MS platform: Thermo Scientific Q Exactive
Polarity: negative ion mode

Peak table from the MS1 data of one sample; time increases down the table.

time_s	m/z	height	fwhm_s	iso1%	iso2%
504	178.963	1.6e5	7	-	-
504	106.041	1.3e5	91	-	-
504	216.909	9.5e4	4	-	-
504	194.928	6.3e4	4	-	-
504	260.873	6.0e4	5	-	-
504	98.964	5.7e4	6	-	-
504	238.891	5.7e4	5	-	-
504	283.029	3.9e4	51	-	-
504	240.938	3.4e4	7	-	-
505	134.866	2.0e5	54	-	-
505	179.038	1.6e5	11	-	-
505	282.948	1.0e5	9	-	-
505	236.879	5.7e4	45	-	-
505	182.922	4.5e4	23	-	-
505	276.931	3.4e4	12	-	-
506	140.963	2.9e5	4	-	-
506	96.930	7.7e4	7	-	-
506	149.945	3.0e5	59	-	-
506	123.946	6.6e4	21	-	-
506	125.945	5.1e4	21	-	-
506	155.066	3.7e4	55	-	-
507	110.985	2.8e5	10	-	-
507	78.959	2.6e5	18	-	-
507	189.052	6.1e4	7	-	-
508	103.957	2.0e5	54	-	-
508	105.955	9.1e4	45	-	-
508	92.025	6.7e4	74	-	-
509	123.858	6.2e4	15	-	-
509	125.855	4.7e4	15	-	-
509	83.001	4.7e4	15	-	-
509	217.108	4.3e4	46	-	-
511	141.071	3.2e5	5	-	-
511	83.049	4.7e4	37	-	-
512	613.140	3.2e4	9	-	-
513	141.071	3.0e5	5	-	-
514	125.854	4.1e4	13	-	-
515	120.987	3.1e4	18	-	-
516	141.070	2.5e5	4	-	-
516	383.052	2.5e5	6	-	-
516	766.107	5.3e4	7	-	-
516	393.541	4.7e4	7	-	-
516	383.548	3.4e4	6	-	-
516	219.562	8.0e4	5	-	-
516	440.132	3.2e4	5	-	-
517	172.001	5.0e4	7	-	-
517	606.074	3.6e5	6	18	5
517	171.006	3.4e5	9	6	12
517	140.963	3.2e5	9	-	-
518	302.533	9.5e4	6	22	-
519	179.038	1.7e5	20	-	-
519	314.946	5.6e4	50	-	-
519	628.056	4.8e4	7	-	-
519	256.020	3.5e4	9	-	-
519	140.964	2.6e5	2	-	-
519	218.006	1.6e5	51	-	-
519	125.946	3.4e4	7	-	-
520	141.071	3.1e5	3	5	-
520	175.025	6.8e4	9	-	-
522	141.071	2.8e5	7	-	-
522	217.072	5.7e4	13	-	-
523	123.947	4.3e4	7	-	-
525	540.053	1.7e5	9	15	-
525	299.006	9.3e4	54	-	-
525	203.056	7.7e4	46	-	-
525	744.105	5.3e4	9	-	-
525	684.084	3.7e4	8	-	-
525	220.996	4.8e4	50	-	-
526	141.070	3.1e5	5	-	-
528	140.964	2.9e5	3	-	-
528	123.946	3.1e4	12	-	-
529	141.071	3.0e5	2	-	-
530	337.001	4.4e4	15	-	-
530	141.071	2.8e5	6	-	-
530	300.049	3.6e4	8	-	-
531	140.964	2.3e5	3	-	-
531	240.871	4.0e4	43	-	-
531	221.060	3.8e4	15	-	-
531	323.029	8.3e4	9	-	-
531	613.140	7.3e4	6	28	-
532	140.963	3.0e5	6	-	-
532	83.001	4.6e4	15	-	-
533	187.905	4.0e4	28	-	-
534	174.992	2.7e5	60	-	-
534	176.019	1.1e5	6	-	-
534	148.906	1.1e5	6	-	-
535	141.070	2.8e5	4	-	-
535	111.009	1.2e5	7	-	-
535	256.996	4.1e4	53	-	-
536	593.049	4.9e4	7	-	-
536	565.048	1.7e5	7	21	10
536	568.058	7.3e4	7	33	-
536	162.893	4.3e4	46	-	-
536	570.064	3.3e4	7	-	-
537	144.916	5.3e4	27	-	-
537	132.982	4.9e4	49	-	-
539	165.019	2.2e5	12	8	-
539	118.927	6.3e4	15	-	-
541	140.963	2.3e5	9	-	-
542	205.072	1.3e5	11	-	-
542	97.931	3.3e4	29	-	-
543	136.892	1.6e5	19	-	-
543	173.045	1.2e5	173	-	-
544	161.046	2.6e5	11	6	-
544	114.934	1.3e5	25	-	-
544	189.040	8.5e4	27	-	-
544	118.927	7.6e4	13	-	-
544	100.926	6.7e4	34	-	-
545	117.929	2.8e5	26	-	-
545	297.107	7.4e4	8	-	-
545	257.114	3.6e4	8	-	-
546	131.035	2.4e5	13	-	-
546	96.976	2.1e5	20	-	-
546	98.972	2.1e5	11	-	-
546	195.906	1.4e5	18	-	-
546	191.056	9.6e4	16	-	-
546	135.895	6.4e4	15	-	-
546	304.061	5.6e4	6	-	-
546	192.911	4.8e4	19	-	-
546	280.957	4.6e4	32	-	-
546	142.925	3.8e4	34	-	-
546	319.089	3.3e4	7	-	-
546	159.939	2.2e5	34	-	-
546	198.954	7.6e4	32	-	-
546	123.027	5.0e4	17	-	-
546	161.936	4.7e4	36	-	-
546	156.997	4.7e4	14	-	-
547	156.945	4.4e4	32	-	-
548	140.963	2.0e5	10	-	-
548	236.953	7.2e4	24	-	-
548	161.914	5.2e4	21	-	-
548	174.934	4.4e4	15	-	-
548	83.001	4.2e4	16	-	-
548	116.888	3.4e4	16	-	-
549	122.033	1.6e5	9	-	-
549	115.921	8.7e4	18	-	-
549	118.023	3.5e4	13	-	-
549	157.014	3.1e4	13	-	-
550	410.563	3.1e4	6	-	-
550	179.038	1.8e5	20	-	-
550	175.025	1.2e5	16	-	-
551	141.071	2.0e5	4	-	-
551	205.035	1.1e5	10	-	-
551	171.911	5.3e4	21	-	-
552	448.004	8.5e4	10	-	-
552	166.975	2.4e5	7	-	-
553	76.970	6.1e4	104	-	-
553	235.046	3.8e4	14	-	-
553	83.001	4.1e4	8	-	-
554	168.043	3.8e4	12	-	-
555	247.057	3.8e4	6	-	-
555	140.964	1.8e5	6	-	-
555	95.980	5.2e4	103	-	-
555	83.049	3.3e4	4	-	-
555	356.104	3.2e4	24	-	-
556	252.988	5.4e4	6	-	-
556	164.021	3.4e4	12	-	-
558	141.070	2.0e5	11	-	-
558	505.979	2.0e5	5	11	-
558	179.038	1.9e5	35	-	-
558	527.960	3.2e4	4	-	-
559	282.958	4.1e4	3	-	-
560	260.976	7.2e4	4	-	-
560	173.009	2.2e5	6	-	-
560	293.997	2.1e5	3	-	-
560	338.066	1.0e5	4	-	-
560	114.019	8.4e4	6	-	-
560	298.931	5.2e4	5	-	-
561	337.040	1.5e5	3	-	-
561	132.868	7.5e4	32	-	-
561	298.003	6.0e4	2	-	-
561	161.009	4.8e4	11	-	-
561	295.993	4.1e4	2	-	-
561	336.044	4.0e4	2	-	-
561	216.019	3.1e4	4	-	-
561	217.016	1.5e5	5	-	-
561	186.992	8.4e4	3	-	-
561	152.986	7.7e4	8	-	-
561	434.864	4.9e4	7	-	-
561	496.108	3.8e4	6	-	-
562	156.999	8.3e4	63	-	-
562	371.538	6.6e4	8	-	-
562	274.872	3.9e4	3	-	-
562	314.880	3.5e4	2	-	-
563	269.910	1.1e5	4	-	-
563	410.563	9.7e4	5	36	-
563	284.911	7.4e4	5	-	-
563	266.900	5.7e4	4	-	-
563	198.017	3.7e4	8	-	-
563	280.910	3.7e4	47	-	-
563	176.926	2.6e5	4	-	-
563	174.988	9.4e4	14	-	-
563	282.953	6.5e4	5	-	-
563	523.998	5.3e4	6	-	-
563	264.942	3.4e4	4	-	-
563	182.009	3.2e4	27	-	-
564	287.921	1.2e5	5	-	-
564	285.963	1.1e5	5	-	-
564	195.033	1.1e5	6	-	-
564	267.952	6.6e4	4	-	-
564	158.916	3.7e4	3	-	-
